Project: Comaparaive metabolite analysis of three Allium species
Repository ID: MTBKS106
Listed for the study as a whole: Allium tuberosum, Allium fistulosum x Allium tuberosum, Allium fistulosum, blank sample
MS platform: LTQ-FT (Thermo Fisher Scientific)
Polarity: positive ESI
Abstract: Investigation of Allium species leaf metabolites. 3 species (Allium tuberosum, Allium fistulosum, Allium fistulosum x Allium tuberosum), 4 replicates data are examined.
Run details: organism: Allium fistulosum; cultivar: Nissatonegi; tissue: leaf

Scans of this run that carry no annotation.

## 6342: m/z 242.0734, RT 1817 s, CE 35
#m/z|intensità
86.037|14
88.051|27
95.128|7
120.062|6
150.883|8
164.169|7
166.040|21
172.161|13
176.105|13
178.191|8
180.086|7
181.905|27
194.207|13
196.244|18
198.940|24
200.881|100
205.859|46
208.238|12
210.131|8
213.129|7
214.218|37
220.191|7
223.250|28
223.989|57
225.061|42
228.063|30
232.927|23
238.270|34

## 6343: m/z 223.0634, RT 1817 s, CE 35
#m/z|intensità
207.029|100
209.003|8

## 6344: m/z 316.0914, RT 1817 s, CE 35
#m/z|intensità
143.018|22
170.129|20
189.073|14
216.170|16
244.271|10
250.288|23
251.295|18
254.288|10
254.978|18
256.321|35
257.160|30
257.876|12
259.185|27
261.149|49
269.261|25
270.150|45
273.118|90
275.045|98
278.826|11
283.290|13
284.912|11
285.879|22
288.097|43
293.056|37
298.188|100
301.040|11
303.942|44
308.776|16

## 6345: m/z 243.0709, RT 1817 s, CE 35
#m/z|intensità
74.106|4
107.007|4
117.132|4
122.958|4
142.084|5
143.146|5
158.004|6
178.967|3
180.117|6
186.940|18
188.153|14
193.050|3
197.090|25
198.241|32
200.164|5
202.073|100
204.967|4
207.205|23
209.057|14
209.933|5
212.985|15
215.927|14
221.000|13
224.210|4
225.190|79
226.193|31
233.897|35
235.119|49

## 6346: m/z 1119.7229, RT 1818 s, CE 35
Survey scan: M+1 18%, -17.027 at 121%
#m/z|intensità
464.441|17
538.354|23
628.834|29
663.779|53
686.491|16
707.459|11
785.410|25
786.171|7
860.489|8
884.590|61
887.871|20
947.712|37
990.814|20
1032.475|19
1034.669|8
1079.065|100
1082.784|9
1086.920|95
1098.968|63
1104.233|72

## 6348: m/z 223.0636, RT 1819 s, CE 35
#m/z|intensità
207.086|100
208.983|7

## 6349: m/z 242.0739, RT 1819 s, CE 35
#m/z|intensità
115.047|9
117.998|7
126.154|5
139.140|7
149.996|9
159.987|3
166.104|9
167.057|7
168.122|30
169.789|4
170.893|7
178.071|9
179.938|5
182.039|22
185.104|11
186.153|21
198.136|14
200.895|100
203.941|13
206.178|13
208.096|4
209.124|5
210.141|12
213.216|10
214.210|45
219.103|11
224.202|69
226.962|3

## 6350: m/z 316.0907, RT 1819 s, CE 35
#m/z|intensità
106.099|5
149.117|5
207.139|18
212.013|14
223.182|12
224.173|6
237.158|21
240.296|15
241.093|10
242.130|23
243.124|22
245.041|14
250.151|5
260.204|27
261.239|31
270.082|51
271.801|24
273.249|87
274.187|24
275.106|100
279.166|5
286.254|11
288.154|38
297.323|68
298.289|50
299.971|39
303.989|6
314.062|11

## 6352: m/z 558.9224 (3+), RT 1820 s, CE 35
#m/z|intensità
456.624|9
461.698|3
462.487|57
465.750|12
466.488|2
471.763|100
497.830|2
503.420|14
509.235|9
510.140|2
543.827|3
546.774|21
547.448|6
583.253|2
680.256|2
693.376|2
707.112|5
763.416|2

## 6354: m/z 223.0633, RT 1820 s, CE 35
#m/z|intensità
207.067|100
209.093|8

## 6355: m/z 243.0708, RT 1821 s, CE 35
#m/z|intensità
77.059|12
82.094|6
88.053|4
116.120|6
123.138|5
147.052|4
153.986|4
156.172|7
165.052|12
170.086|3
174.931|7
183.179|22
185.033|34
186.067|18
187.169|19
198.898|35
200.256|17
202.005|74
206.115|8
210.093|13
214.978|30
219.274|6
220.999|9
225.156|100
229.273|5
234.059|22
234.990|60

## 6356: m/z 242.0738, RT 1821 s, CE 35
#m/z|intensità
102.126|10
116.142|3
143.904|11
148.131|2
157.124|4
170.056|3
171.163|7
175.939|6
178.169|2
179.227|2
183.229|6
185.082|3
189.902|4
194.089|5
195.985|10
197.166|3
198.023|4
199.094|6
201.152|47
202.110|8
203.921|29
205.792|11
209.876|5
214.039|28
222.000|5
224.218|100
233.194|4
234.198|11

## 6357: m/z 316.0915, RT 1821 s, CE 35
#m/z|intensità
128.022|12
206.140|13
216.221|18
230.963|13
241.105|10
241.906|8
242.770|10
255.180|23
257.741|10
261.279|22
262.264|12
272.197|32
273.342|40
274.086|31
275.083|54
277.046|8
278.901|16
280.210|33
283.894|20
286.339|19
287.077|30
287.941|43
294.965|24
296.117|9
297.138|65
298.216|100
299.676|47
306.931|38

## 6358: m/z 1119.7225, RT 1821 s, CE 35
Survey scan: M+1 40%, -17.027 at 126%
#m/z|intensità
444.762|55
541.696|20
662.356|35
682.361|86
731.700|34
770.036|41
895.990|82
960.831|47
962.167|39
979.428|65
1004.665|100
1007.318|47
1038.604|40
1082.956|73
1092.711|11

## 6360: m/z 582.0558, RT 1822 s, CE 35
#m/z|intensità
219.099|8
251.132|5
346.925|3
348.100|8
380.058|26
380.906|5
413.025|62
420.885|17
444.911|46
452.894|27
475.824|11
485.996|6
509.831|39
549.813|100
563.229|3

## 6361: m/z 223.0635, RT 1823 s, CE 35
#m/z|intensità
207.023|100
208.971|7

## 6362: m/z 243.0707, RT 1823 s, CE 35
#m/z|intensità
76.996|4
102.123|34
133.086|10
145.154|15
155.028|8
159.083|45
166.886|6
169.199|27
171.153|9
174.179|15
177.164|16
185.077|24
187.105|13
190.135|13
190.985|4
197.118|41
198.075|12
198.900|11
200.222|14
202.130|100
202.951|6
224.247|9
225.195|76
226.158|22
227.795|14
233.264|17
235.152|47
235.780|31

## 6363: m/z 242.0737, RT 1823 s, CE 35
#m/z|intensità
131.078|3
140.171|11
144.140|22
157.879|12
168.066|6
168.981|16
176.008|10
179.067|11
181.097|6
182.137|9
184.031|6
185.182|7
186.182|16
189.212|16
194.986|4
195.873|28
197.849|14
201.040|100
204.069|24
211.137|6
213.864|5
216.192|7
218.855|7
223.263|20
224.131|82
224.923|11
229.925|15
232.822|12

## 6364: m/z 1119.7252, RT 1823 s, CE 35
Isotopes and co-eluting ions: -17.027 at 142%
#m/z|intensità
563.246|25
665.771|50
781.203|23
989.514|19
999.516|100
1057.275|45
1068.695|41

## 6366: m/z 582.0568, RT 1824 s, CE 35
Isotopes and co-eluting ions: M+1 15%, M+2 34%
#m/z|intensità
219.217|8
251.177|9
284.064|2
339.155|2
347.006|4
348.164|9
380.097|31
381.050|5
413.105|78
420.847|24
444.895|49
452.961|35
475.919|11
485.031|3
486.044|6
509.940|49
549.200|16
549.895|100
565.019|2

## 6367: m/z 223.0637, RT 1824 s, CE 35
#m/z|intensità
207.095|100
208.995|7

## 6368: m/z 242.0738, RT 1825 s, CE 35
#m/z|intensità
86.042|6
88.037|21
99.861|14
107.074|4
109.104|15
128.827|4
155.155|13
168.133|66
177.048|12
180.207|25
184.044|9
185.099|10
186.222|13
190.111|5
195.100|15
197.141|9
198.001|22
199.116|18
201.078|52
203.957|86
206.176|83
209.975|8
218.973|11
221.260|57
224.259|100
226.214|8
234.022|16
234.959|25

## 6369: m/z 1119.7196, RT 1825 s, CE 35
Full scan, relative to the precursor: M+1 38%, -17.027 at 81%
#m/z|intensità
706.910|23
772.248|15
880.273|31
894.464|35
917.640|45
957.534|38
968.673|23
993.210|20
1010.125|81
1039.073|46
1087.202|23
1094.543|100
1101.288|18
1104.809|40

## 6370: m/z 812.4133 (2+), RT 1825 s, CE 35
#m/z|intensità
308.193|4
666.242|6
667.047|18
680.257|33
681.044|52
682.194|5
722.780|6
723.501|15
729.002|6
736.748|53
737.352|100
737.978|42
738.894|4
788.998|34
794.272|17
802.673|14
995.653|5
996.486|5
1065.498|3
1066.537|9
1067.493|8
1164.495|6
1165.565|13
1166.618|23
1167.599|5
1221.627|3
1222.703|5
1223.602|10

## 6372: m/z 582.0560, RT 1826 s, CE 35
#m/z|intensità
219.105|9
251.101|8
259.183|3
283.948|3
346.940|5
348.171|8
380.055|35
381.046|5
412.984|83
420.914|21
444.996|58
453.044|34
475.917|12
485.899|6
506.878|2
509.845|49
549.286|21
549.967|100
563.047|2
564.391|2

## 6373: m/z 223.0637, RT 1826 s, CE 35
#m/z|intensità
207.071|100
209.026|6

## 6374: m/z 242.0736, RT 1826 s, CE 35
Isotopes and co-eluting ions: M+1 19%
#m/z|intensità
121.114|9
123.055|14
140.093|9
157.166|53
168.131|6
176.082|11
177.873|29
183.965|6
185.851|17
187.922|6
195.864|21
197.194|7
198.070|19
198.956|29
200.211|43
201.017|55
204.086|53
205.133|12
206.113|52
211.975|8
214.041|23
221.228|49
221.938|9
224.162|100
225.987|14
227.231|32
233.097|74
234.952|10

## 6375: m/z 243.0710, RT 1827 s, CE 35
#m/z|intensità
88.950|4
116.145|9
121.051|8
136.168|4
140.005|5
147.043|100
153.058|11
159.122|12
167.120|7
173.121|8
177.138|5
185.083|18
186.160|13
196.203|14
197.197|8
199.007|15
201.087|10
201.940|87
204.219|9
207.192|30
208.945|9
214.016|13
214.936|4
219.952|17
221.048|6
221.834|35
225.206|98
227.904|15

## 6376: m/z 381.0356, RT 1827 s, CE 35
#m/z|intensità
311.970|35
313.045|100
340.153|4

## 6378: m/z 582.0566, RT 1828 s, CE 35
#m/z|intensità
219.122|12
251.170|7
283.910|3
339.223|2
346.967|5
348.194|11
380.098|38
381.007|7
413.038|78
420.837|23
444.949|52
453.045|33
475.971|10
486.075|4
509.271|3
509.932|46
549.263|19
549.883|100
565.007|2

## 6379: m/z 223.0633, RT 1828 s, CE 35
#m/z|intensità
207.082|100
209.038|7

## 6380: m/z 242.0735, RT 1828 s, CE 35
#m/z|intensità
81.114|8
138.100|4
144.117|9
149.964|5
158.978|3
171.962|3
177.932|4
183.001|6
188.146|3
193.902|5
196.043|15
198.153|5
200.230|23
201.028|23
204.095|37
205.987|36
210.773|8
212.913|10
213.985|22
216.045|5
223.883|100
229.958|19
234.133|5

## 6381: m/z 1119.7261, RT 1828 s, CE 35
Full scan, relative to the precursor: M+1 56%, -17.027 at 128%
#m/z|intensità
928.539|32
989.338|60
1024.207|21
1035.523|65
1103.796|100

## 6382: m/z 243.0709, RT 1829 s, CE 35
#m/z|intensità
73.042|8
89.070|6
101.069|3
103.068|3
112.140|4
113.001|3
136.909|6
145.004|13
146.980|100
153.035|12
159.174|5
162.962|4
173.110|6
183.154|3
192.900|4
198.195|5
198.974|5
202.213|37
209.003|4
210.119|3
211.812|13
214.144|8
215.114|9
220.120|3
223.075|4
224.912|41
225.928|3
235.002|21

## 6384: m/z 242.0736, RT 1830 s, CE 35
#m/z|intensità
95.123|20
106.998|8
109.102|26
121.049|11
124.117|5
136.047|11
139.106|17
161.173|21
167.998|9
172.172|8
176.209|22
176.895|13
182.978|53
185.224|71
186.001|9
190.190|20
200.195|25
201.184|100
204.090|66
206.180|40
210.129|6
213.147|18
214.014|9
221.029|52
222.958|11
224.156|80
224.960|11
232.754|16

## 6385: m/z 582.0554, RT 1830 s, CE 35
#m/z|intensità
219.172|8
251.022|5
284.087|3
341.124|3
346.994|5
348.231|9
380.132|30
380.937|4
413.027|82
420.916|22
444.946|56
452.933|34
475.986|11
484.908|2
485.994|5
509.849|46
549.328|25
549.953|100
563.061|3
564.005|2
564.919|3

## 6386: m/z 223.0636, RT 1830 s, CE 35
#m/z|intensità
207.074|100
209.076|7

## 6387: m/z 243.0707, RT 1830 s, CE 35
#m/z|intensità
72.976|5
88.122|5
89.025|5
117.088|2
131.019|3
136.974|20
145.139|5
147.041|100
152.898|17
163.094|4
165.059|7
168.879|4
178.069|8
178.939|12
187.213|4
197.112|7
199.964|13
200.955|10
201.899|30
203.909|4
211.175|6
212.014|5
215.189|3
219.940|7
222.281|30
225.030|52
227.187|5
233.894|22

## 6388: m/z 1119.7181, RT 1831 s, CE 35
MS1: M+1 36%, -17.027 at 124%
#m/z|intensità
682.699|100
837.625|25
943.715|13
1070.163|28
1093.330|30

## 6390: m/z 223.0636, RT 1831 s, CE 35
#m/z|intensità
207.047|100
209.087|7

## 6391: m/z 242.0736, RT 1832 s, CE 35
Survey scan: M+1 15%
#m/z|intensità
102.044|14
105.042|5
116.148|16
123.132|6
135.176|10
140.173|10
157.170|14
163.857|5
168.011|14
169.076|5
176.004|9
180.950|5
183.043|10
187.103|4
196.114|22
198.055|5
199.094|10
201.007|83
203.965|43
205.770|21
214.150|8
215.146|9
220.257|5
220.984|17
224.277|100
225.234|7
233.029|23
234.143|14

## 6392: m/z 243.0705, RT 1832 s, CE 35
#m/z|intensità
89.017|11
102.963|5
104.929|5
111.015|4
113.020|12
137.098|7
143.137|2
145.105|12
146.147|4
147.097|100
152.930|45
161.194|5
163.134|3
169.165|12
175.078|3
177.230|15
178.088|7
193.117|11
198.789|13
201.015|3
202.053|48
214.219|4
215.063|23
219.857|8
225.181|34
234.285|23
236.253|3

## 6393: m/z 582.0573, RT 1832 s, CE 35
#m/z|intensità
219.088|8
251.071|8
284.024|3
339.149|3
341.206|3
346.873|6
348.141|8
370.876|3
380.105|31
380.923|7
413.057|76
420.858|20
444.955|49
452.972|29
476.011|12
485.022|2
485.916|3
509.834|43
549.095|24
549.881|100
563.043|5
563.978|3
564.979|6

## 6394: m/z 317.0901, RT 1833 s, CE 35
#m/z|intensità
173.030|20
191.144|15
207.051|10
210.796|12
222.918|19
228.951|11
240.045|13
240.939|12
244.251|12
246.304|14
261.137|67
262.052|25
271.282|93
273.006|37
275.099|60
275.950|97
277.035|16
279.157|13
280.069|31
281.122|26
285.089|25
288.099|13
295.368|16
298.338|92
299.234|100
300.344|18
303.087|34
309.316|15

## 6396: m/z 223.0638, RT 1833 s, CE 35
#m/z|intensità
207.049|100
208.959|7

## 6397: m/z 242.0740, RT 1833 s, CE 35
#m/z|intensità
113.129|4
127.999|3
140.173|6
156.990|10
163.176|2
167.051|12
169.160|6
170.133|2
182.144|16
183.088|5
201.134|15
204.072|19
208.887|6
213.981|10
214.958|5
221.055|35
224.010|100
225.151|12
233.025|7

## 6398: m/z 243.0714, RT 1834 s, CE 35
#m/z|intensità
72.934|5
80.989|5
89.032|12
101.121|4
104.951|13
111.056|3
131.079|3
137.029|6
145.035|7
146.946|100
152.994|42
154.910|3
162.938|3
165.181|3
171.108|3
173.137|7
186.823|9
197.156|18
197.816|3
199.113|8
199.977|5
202.038|12
210.031|7
211.117|4
213.977|4
225.130|29
226.203|4
235.284|14

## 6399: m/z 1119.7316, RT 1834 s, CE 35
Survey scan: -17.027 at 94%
#m/z|intensità
502.244|54
686.249|12
820.295|10
877.553|29
942.844|18
994.878|100
1005.824|29
1040.596|12
1066.998|30
1090.509|37
1101.965|54

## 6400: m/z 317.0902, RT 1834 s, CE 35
#m/z|intensità
175.210|5
188.135|9
223.186|6
239.104|8
245.029|16
247.024|7
254.014|7
261.029|54
262.221|4
265.171|7
271.292|65
272.219|6
273.075|14
273.732|11
274.740|14
275.889|38
280.326|16
284.981|12
289.071|30
291.969|14
295.105|11
296.899|8
298.300|42
299.138|100
301.025|34
307.852|24
309.060|22
314.881|12

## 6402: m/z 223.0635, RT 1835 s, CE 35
#m/z|intensità
207.071|100
208.986|7

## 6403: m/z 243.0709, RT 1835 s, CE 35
#m/z|intensità
73.083|8
94.879|6
109.107|5
121.121|6
133.163|5
137.093|16
143.146|6
145.096|11
147.156|100
152.943|89
159.177|8
162.986|24
165.127|11
169.000|7
194.832|8
197.192|12
199.005|7
200.248|10
202.126|46
210.783|12
213.098|6
215.173|14
223.037|4
225.039|54
225.893|11
227.247|6
228.205|24
231.268|19
